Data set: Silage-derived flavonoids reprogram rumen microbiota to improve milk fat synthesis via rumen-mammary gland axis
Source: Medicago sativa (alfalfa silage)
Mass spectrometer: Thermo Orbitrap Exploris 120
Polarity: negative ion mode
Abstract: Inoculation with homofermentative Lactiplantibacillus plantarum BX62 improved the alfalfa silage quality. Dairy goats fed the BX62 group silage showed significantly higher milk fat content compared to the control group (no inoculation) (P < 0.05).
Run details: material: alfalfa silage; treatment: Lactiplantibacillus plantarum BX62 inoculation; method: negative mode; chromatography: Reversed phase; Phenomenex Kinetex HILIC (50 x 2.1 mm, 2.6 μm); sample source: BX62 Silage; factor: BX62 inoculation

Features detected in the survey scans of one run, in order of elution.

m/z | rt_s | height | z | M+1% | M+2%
339.0859 | 181 | 1.2e6 | - | - | -
153.0050 | 181 | 1.1e6 | - | - | -
439.1601 | 181 | 9.7e5 | - | - | -
492.1438 | 182 | 5.0e6 | 2 | 62 | -
245.1380 | 182 | 4.2e6 | 1 | 15 | -
331.0447 | 182 | 3.3e6 | - | - | -
320.1523 | 182 | 1.5e6 | - | - | -
503.1001 | 182 | 1.1e6 | - | - | -
401.1078 | 182 | 1.0e6 | - | - | -
511.1740 | 182 | 1.0e6 | - | - | -
271.1905 | 182 | 2.4e6 | - | - | -
303.1337 | 182 | 2.3e6 | - | - | -
251.0551 | 182 | 2.1e6 | - | - | -
813.2318 | 182 | 1.2e6 | - | - | -
294.1334 | 182 | 3.1e6 | - | - | -
225.1486 | 182 | 2.2e6 | - | - | -
307.0921 | 182 | 1.5e6 | - | - | -
709.2703 | 182 | 1.4e6 | - | - | -
345.1438 | 182 | 1.4e6 | - | - | -
266.1023 | 183 | 6.3e6 | 1 | 15 | -
109.0290 | 183 | 6.1e6 | - | - | -
237.1122 | 183 | 5.0e6 | 1 | 12 | -
615.1876 | 183 | 4.3e6 | 1 | 34 | -
843.1591 | 183 | 3.6e6 | 1 | 45 | -
331.2114 | 183 | 3.4e6 | 1 | 21 | -
303.0499 | 183 | 3.3e6 | - | - | -
261.1251 | 183 | 2.0e6 | - | - | -
192.9958 | 183 | 1.9e6 | - | - | -
523.1437 | 183 | 1.7e6 | - | - | -
303.1802 | 183 | 1.7e6 | - | - | -
401.1228 | 183 | 1.5e6 | - | - | -
489.1020 | 183 | 1.3e6 | - | - | -
579.1353 | 183 | 1.2e6 | - | - | -
558.2482 | 183 | 1.0e6 | - | - | -
419.1331 | 183 | 7.3e6 | 1 | 20 | -
255.1227 | 183 | 5.0e6 | - | - | -
135.0082 | 183 | 3.1e6 | - | - | -
287.1852 | 183 | 3.0e6 | - | - | -
311.0758 | 183 | 2.9e6 | 2 | 22 | -
87.6925 | 183 | 2.8e6 | - | - | -
591.1236 | 183 | 1.8e6 | - | - | -
494.1058 | 183 | 1.7e6 | - | - | -
325.1644 | 183 | 1.2e6 | - | - | -
759.1586 | 183 | 1.2e6 | 2 | 93 | -
391.1747 | 183 | 1.1e6 | - | - | -
507.1488 | 183 | 5.5e6 | 2 | 53 | -
805.2092 | 183 | 5.5e6 | 1 | 41 | 17
161.0237 | 183 | 4.6e6 | - | - | -
261.1696 | 183 | 4.4e6 | 1 | 21 | -
693.2763 | 183 | 3.7e6 | 1 | 39 | -
253.1067 | 183 | 3.7e6 | - | - | -
307.0449 | 183 | 2.6e6 | - | - | -
403.1384 | 183 | 2.3e6 | - | - | -
179.0342 | 183 | 1.9e6 | - | - | -
394.1070 | 183 | 1.8e6 | 2 | 49 | -
537.0999 | 183 | 1.5e6 | - | - | -
303.0881 | 183 | 1.2e6 | - | - | -
510.1862 | 183 | 1.1e6 | - | - | -
331.0923 | 183 | 1.0e6 | - | - | -
463.0866 | 184 | 3.6e6 | - | - | -
373.1389 | 184 | 3.6e6 | - | - | -
513.1025 | 184 | 2.6e6 | - | - | -
751.2945 | 184 | 2.5e6 | 1 | 47 | -
273.0394 | 184 | 2.2e6 | - | - | -
509.0914 | 184 | 2.0e6 | 2 | 60 | -
467.1578 | 184 | 1.9e6 | - | - | -
191.0552 | 184 | 1.6e6 | - | - | -
491.1173 | 184 | 1.5e6 | - | - | -
830.1833 | 184 | 9.6e5 | - | - | -
383.0787 | 184 | 3.2e6 | 2 | 41 | -
479.1000 | 184 | 2.1e6 | 2 | 55 | -
338.1596 | 184 | 2.0e6 | - | - | -
669.1439 | 184 | 1.8e6 | 1 | 38 | -
217.1436 | 184 | 1.5e6 | - | - | -
511.0863 | 184 | 1.0e6 | - | - | -
185.1175 | 184 | 9.7e5 | - | - | -
283.1540 | 185 | 6.2e6 | 1 | 17 | -
359.0781 | 185 | 5.1e6 | 1 | 17 | -
759.2108 | 185 | 4.6e6 | 1 | 42 | -
320.1160 | 185 | 3.9e6 | - | - | -
524.2018 | 185 | 2.7e6 | 1 | 31 | -
461.1448 | 185 | 2.4e6 | 1 | 27 | -
767.1639 | 185 | 2.1e6 | 1 | 44 | -
1015.3054 | 185 | 1.9e6 | - | - | -
195.1018 | 185 | 1.8e6 | - | - | -
815.1625 | 185 | 1.5e6 | - | - | -
241.1435 | 185 | 1.5e6 | - | - | -
401.1588 | 185 | 1.3e6 | - | - | -
256.0477 | 185 | 1.1e6 | - | - | -
357.1649 | 185 | 1.1e6 | - | - | -
591.2612 | 185 | 9.7e5 | - | - | -
494.0865 | 185 | 6.8e6 | 2 | 49 | -
411.1314 | 185 | 5.2e6 | 1 | 16 | -
153.0122 | 185 | 3.9e6 | - | - | -
177.0550 | 185 | 3.8e6 | - | - | -
195.1382 | 185 | 2.6e6 | - | - | -
407.0766 | 185 | 2.4e6 | 2 | 38 | -
887.6876 | 185 | 1.9e6 | - | - | -
631.2374 | 185 | 1.8e6 | - | - | -
329.1128 | 185 | 1.8e6 | - | - | -
179.1069 | 185 | 1.7e6 | - | - | -
297.1696 | 185 | 1.6e6 | - | - | -
464.2052 | 185 | 1.3e6 | - | - | -
463.1955 | 185 | 1.1e6 | - | - | -
645.2526 | 185 | 1.1e6 | - | - | -
329.1705 | 185 | 1.1e6 | - | - | -
686.2228 | 185 | 9.5e5 | - | - | -
891.3625 | 185 | 4.1e6 | 1 | 45 | 19
267.0864 | 185 | 3.2e6 | - | - | -
333.1906 | 185 | 2.5e6 | - | - | -
378.1762 | 185 | 2.0e6 | - | - | -
447.1855 | 185 | 1.7e6 | - | - | -
237.0759 | 185 | 1.6e6 | - | - | -
679.2191 | 186 | 7.8e6 | 1 | 36 | 10
459.1280 | 186 | 4.3e6 | 1 | 26 | -
373.1272 | 186 | 3.7e6 | 1 | 22 | -
244.1181 | 186 | 2.9e6 | - | - | -
591.2000 | 186 | 1.7e6 | - | - | -
872.1810 | 186 | 1.4e6 | 2 | 100 | -
295.0481 | 186 | 7.9e6 | 1 | 15 | -
553.2062 | 186 | 5.3e6 | 1 | 41 | -
813.1489 | 186 | 5.1e6 | 1 | 43 | -
393.0481 | 186 | 4.3e6 | - | - | -
273.1333 | 186 | 2.9e6 | - | - | -
960.1974 | 186 | 2.8e6 | 2 | 90 | -
507.1131 | 186 | 2.3e6 | - | - | -
567.1866 | 186 | 2.2e6 | - | - | -
344.1700 | 186 | 1.9e6 | - | - | -
147.0446 | 186 | 1.6e6 | - | - | -
369.1326 | 186 | 1.4e6 | - | - | -
651.3115 | 186 | 1.3e6 | - | - | -
479.0813 | 186 | 5.3e6 | 2 | 44 | -
663.2651 | 186 | 4.7e6 | 1 | 30 | -
503.2480 | 186 | 2.6e6 | - | - | -
355.1026 | 186 | 2.0e6 | - | - | -
539.2252 | 186 | 1.7e6 | - | - | -
301.1757 | 186 | 1.4e6 | - | - | -
275.1487 | 186 | 1.4e6 | - | - | -
271.0602 | 186 | 1.3e6 | - | - | -
397.1984 | 186 | 1.1e6 | - | - | -
1016.3095 | 186 | 1.0e6 | - | - | -
367.1019 | 187 | 4.3e6 | 1 | 20 | -
943.1751 | 187 | 4.3e6 | - | - | -
695.1707 | 187 | 2.7e6 | 2 | 86 | -
466.1736 | 187 | 1.8e6 | - | - | -
1035.2126 | 187 | 1.8e6 | - | - | -
229.1072 | 187 | 1.1e6 | - | - | -
363.0707 | 187 | 1.1e6 | - | - | -
200.0920 | 187 | 1.1e6 | - | - | -
559.2014 | 187 | 1.0e6 | - | - | -
248.0917 | 187 | 9.8e5 | - | - | -
583.2011 | 187 | 3.4e6 | - | - | -
397.1134 | 187 | 3.1e6 | - | - | -
378.1543 | 187 | 1.4e6 | - | - | -
510.0988 | 187 | 1.2e6 | - | - | -
293.0656 | 187 | 1.1e6 | - | - | -
363.1284 | 188 | 5.8e6 | 1 | 15 | -
259.1176 | 188 | 3.2e6 | - | - | -
725.3002 | 188 | 1.5e6 | - | - | -
295.1175 | 188 | 1.3e6 | - | - | -
315.0500 | 188 | 1.3e6 | - | - | -
421.1863 | 188 | 1.2e6 | - | - | -
629.2218 | 188 | 1.2e6 | - | - | -
299.1600 | 188 | 1.1e6 | - | - | -
345.0965 | 188 | 1.1e6 | - | - | -
523.1950 | 188 | 1.0e6 | - | - | -
364.1741 | 188 | 9.6e5 | - | - | -
537.2171 | 188 | 7.7e6 | 1 | 24 | -
757.1961 | 188 | 6.6e6 | 1 | 42 | -
708.1759 | 188 | 3.4e6 | 1 | 26 | -
329.0648 | 188 | 3.2e6 | - | - | -
774.1622 | 188 | 3.1e6 | 2 | 91 | -
462.2151 | 188 | 2.9e6 | 1 | 31 | -
1033.7081 | 188 | 2.6e6 | 1 | 27 | -
944.1785 | 188 | 2.1e6 | - | - | -
397.1398 | 188 | 1.9e6 | - | - | -
781.3080 | 188 | 1.7e6 | 1 | 43 | -
435.1860 | 188 | 1.7e6 | - | - | -
464.0939 | 188 | 1.4e6 | - | - | -
392.0726 | 188 | 1.3e6 | - | - | -
303.0603 | 188 | 1.2e6 | - | - | -
673.1566 | 188 | 1.1e6 | - | - | -
1011.2011 | 188 | 6.1e6 | 1 | 51 | 22
419.1694 | 188 | 4.8e6 | - | - | -
696.1778 | 188 | 4.8e6 | 2 | 62 | -
1021.2215 | 188 | 4.0e6 | 1 | 46 | 25
429.1750 | 188 | 3.7e6 | 1 | 25 | -
383.1255 | 188 | 3.7e6 | 2 | 34 | -
395.1249 | 188 | 2.6e6 | - | - | -
309.0174 | 188 | 2.4e6 | - | - | -
413.1464 | 188 | 2.0e6 | - | - | -
268.1047 | 188 | 1.7e6 | - | - | -
795.1830 | 188 | 1.7e6 | - | - | -
514.1088 | 188 | 1.5e6 | - | - | -
295.0617 | 188 | 1.5e6 | - | - | -
207.0653 | 188 | 1.3e6 | - | - | -
305.1052 | 189 | 4.2e6 | - | - | -
945.1899 | 189 | 4.0e6 | 2 | 83 | -
387.1070 | 189 | 2.5e6 | - | - | -
462.1897 | 189 | 1.6e6 | - | - | -
